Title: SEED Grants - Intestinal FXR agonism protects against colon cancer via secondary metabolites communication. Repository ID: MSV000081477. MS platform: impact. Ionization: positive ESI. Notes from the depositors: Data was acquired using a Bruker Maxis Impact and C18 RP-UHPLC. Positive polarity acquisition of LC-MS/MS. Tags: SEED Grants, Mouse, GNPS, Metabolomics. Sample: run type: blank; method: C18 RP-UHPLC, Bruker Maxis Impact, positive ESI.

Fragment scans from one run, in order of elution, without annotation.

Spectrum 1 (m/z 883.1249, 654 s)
# mz|Abundance
853.586|60
844.581|39
795.544|47
786.536|52
757.516|39
737.502|42
729.006|33
728.495|54
679.459|45
670.455|33
621.418|49
612.915|43
612.418|48
583.389|48
570.719|43
563.377|36
554.367|62
545.364|32
532.351|43
525.852|52
505.331|67
496.325|38
493.657|36
493.330|36
467.309|44
447.292|33
438.292|56
313.193|33
291.216|40
244.163|32
233.174|94
215.144|32
175.132|100
157.121|39
117.092|85
115.075|37

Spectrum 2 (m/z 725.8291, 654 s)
# mz|Abundance
725.829|100
722.456|6
711.901|7
679.465|6
658.763|7
641.913|7
622.438|7
621.420|7
612.911|8
612.411|14
583.413|12
582.888|6
563.404|7
555.399|7
525.843|7
525.372|7
506.664|8
505.319|7
496.322|14
468.300|7
467.305|11
459.312|7
438.794|7
438.295|12
380.998|10
380.245|8
380.040|6
260.846|7
233.173|8
206.136|7

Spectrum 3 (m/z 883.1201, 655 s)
# mz|Abundance
853.584|42
815.550|30
795.542|50
758.016|28
738.504|41
737.499|30
729.002|32
728.491|49
679.460|57
670.962|46
670.451|39
641.930|39
641.433|62
621.415|36
612.920|32
612.409|29
583.901|31
583.390|55
563.378|55
554.874|45
554.372|36
525.845|33
525.357|41
513.011|42
505.335|43
493.666|46
467.307|60
447.293|43
438.287|36
389.247|34
351.224|32
234.178|28
233.172|93
186.125|44
175.133|100
117.090|63

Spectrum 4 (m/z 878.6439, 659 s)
# mz|Abundance
853.582|24
795.545|50
786.526|20
758.024|18
757.516|20
737.502|54
729.007|18
728.497|19
699.486|28
679.465|23
670.960|20
641.930|25
641.431|28
621.413|60
612.918|17
612.416|32
583.892|22
583.390|31
563.383|72
525.351|34
505.334|63
496.328|17
487.326|34
447.288|54
429.285|21
409.268|38
389.245|25
380.245|19
291.210|26
235.161|18
233.174|69
186.125|50
175.133|100
157.121|43
117.092|57
115.077|29

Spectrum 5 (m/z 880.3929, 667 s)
# mz|Abundance
853.586|44
795.548|40
757.523|33
737.501|35
700.483|30
699.968|32
699.475|29
679.459|30
670.956|30
670.458|35
641.944|30
621.413|59
612.917|35
612.418|29
583.897|27
563.387|50
554.371|32
545.363|26
525.352|26
505.332|59
496.828|27
496.329|31
467.810|26
447.294|52
438.284|43
429.283|31
409.266|26
389.250|40
291.216|42
244.167|40
233.173|83
215.144|43
186.122|41
175.133|100
157.122|39
117.091|94

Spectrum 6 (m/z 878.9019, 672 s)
# mz|Abundance
854.589|24
853.577|43
845.084|24
795.540|48
787.039|26
757.519|27
738.499|23
737.507|38
679.456|55
670.457|22
641.939|25
641.438|45
622.420|35
621.415|60
612.410|41
583.891|21
583.390|39
563.372|40
554.371|39
525.846|23
525.345|24
505.335|47
467.302|23
447.293|40
429.283|23
409.263|21
389.252|33
291.214|45
234.178|23
233.174|92
186.123|26
175.133|100
157.120|35
117.090|83
115.075|24
99.083|31

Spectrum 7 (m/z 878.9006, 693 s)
# mz|Abundance
853.578|19
795.548|35
738.502|20
737.495|53
729.491|19
728.491|22
699.473|26
679.457|44
641.438|18
621.416|45
612.915|21
612.414|19
583.401|25
563.371|42
554.371|17
545.364|18
525.354|29
505.328|33
493.658|18
473.975|21
467.809|21
467.307|20
447.295|35
438.290|28
429.287|20
407.296|19
291.213|39
244.163|24
233.175|63
215.151|28
186.124|48
175.132|100
157.123|27
117.092|49
115.074|17
99.083|20

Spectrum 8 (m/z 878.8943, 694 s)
# mz|Abundance
853.589|33
795.543|40
786.536|19
757.512|21
738.498|24
737.497|48
728.988|33
699.969|22
699.474|35
679.463|51
670.955|24
641.936|26
641.429|23
622.426|24
621.413|43
583.385|24
563.375|29
554.375|38
525.849|19
525.350|36
505.332|45
447.297|46
409.270|32
407.299|23
389.248|36
349.257|22
313.196|18
291.214|65
244.165|27
233.172|63
215.145|33
176.136|27
175.135|100
157.121|22
117.092|64
115.075|38

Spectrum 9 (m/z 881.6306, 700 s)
# mz|Abundance
853.582|37
795.546|45
737.506|29
728.999|25
699.482|27
679.456|41
670.448|27
642.452|19
641.936|23
641.435|20
621.416|45
612.915|27
612.410|28
583.386|26
563.380|41
554.875|23
551.368|19
532.364|28
505.334|57
496.330|23
493.324|24
474.318|20
467.306|46
447.292|53
438.282|30
409.270|20
389.255|29
371.238|45
291.213|29
233.175|72
186.124|32
175.133|100
157.122|26
117.090|82
115.076|38
99.081|26

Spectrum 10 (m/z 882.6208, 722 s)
# mz|Abundance
873.594|39
854.580|32
853.587|59
816.062|41
796.547|34
795.538|53
757.525|65
737.502|56
728.502|32
699.477|43
679.463|60
670.460|77
621.417|42
612.408|45
583.887|37
583.394|56
570.710|35
563.374|32
554.872|32
532.351|45
532.022|51
525.343|37
512.675|42
505.337|73
496.330|38
493.656|32
467.314|33
447.296|36
438.287|49
291.213|33
233.175|94
215.146|42
186.125|39
175.132|68
157.123|32
117.092|100

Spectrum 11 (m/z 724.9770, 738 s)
# mz|Abundance
724.986|3
713.952|6
712.961|3
711.958|16
705.974|1
704.964|6
703.961|38
702.961|14
702.064|2
701.962|100
685.952|7
684.950|5
683.952|23
682.968|2
681.958|12
665.983|1
665.939|1
663.953|3
661.958|2
639.949|2
637.947|4
622.026|2
619.940|3
617.943|1
603.013|1
602.027|5
582.011|9
562.010|2
561.000|2
559.914|1
496.989|2
493.911|1
456.003|1
337.030|1
210.927|2
168.066|1

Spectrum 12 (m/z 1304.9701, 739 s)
# mz|Abundance
1304.975|22
1224.781|1
714.959|1
713.958|2
712.952|1
711.958|12
704.964|6
703.961|40
702.964|10
701.960|100
685.947|5
684.962|3
683.948|19
681.963|2
622.031|1

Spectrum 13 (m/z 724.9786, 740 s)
# mz|Abundance
724.981|4
713.958|4
712.949|2
711.959|11
706.984|1
706.793|1
705.966|1
704.960|2
703.960|40
702.964|10
702.065|1
701.962|100
685.945|6
684.960|3
683.951|19
682.959|2
681.958|8
663.939|4
661.951|3
655.949|1
639.932|2
637.949|4
622.035|3
620.950|1
602.023|8
599.927|1
582.016|8
560.995|2
549.126|1
540.984|2
540.010|1
511.947|1

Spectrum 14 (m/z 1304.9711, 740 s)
# mz|Abundance
1304.980|15
713.954|4
712.960|2
711.956|10
704.968|3
703.958|37
702.966|11
701.961|100
686.960|1
685.944|5
684.955|2
683.953|17
681.964|2
622.024|3
602.012|1
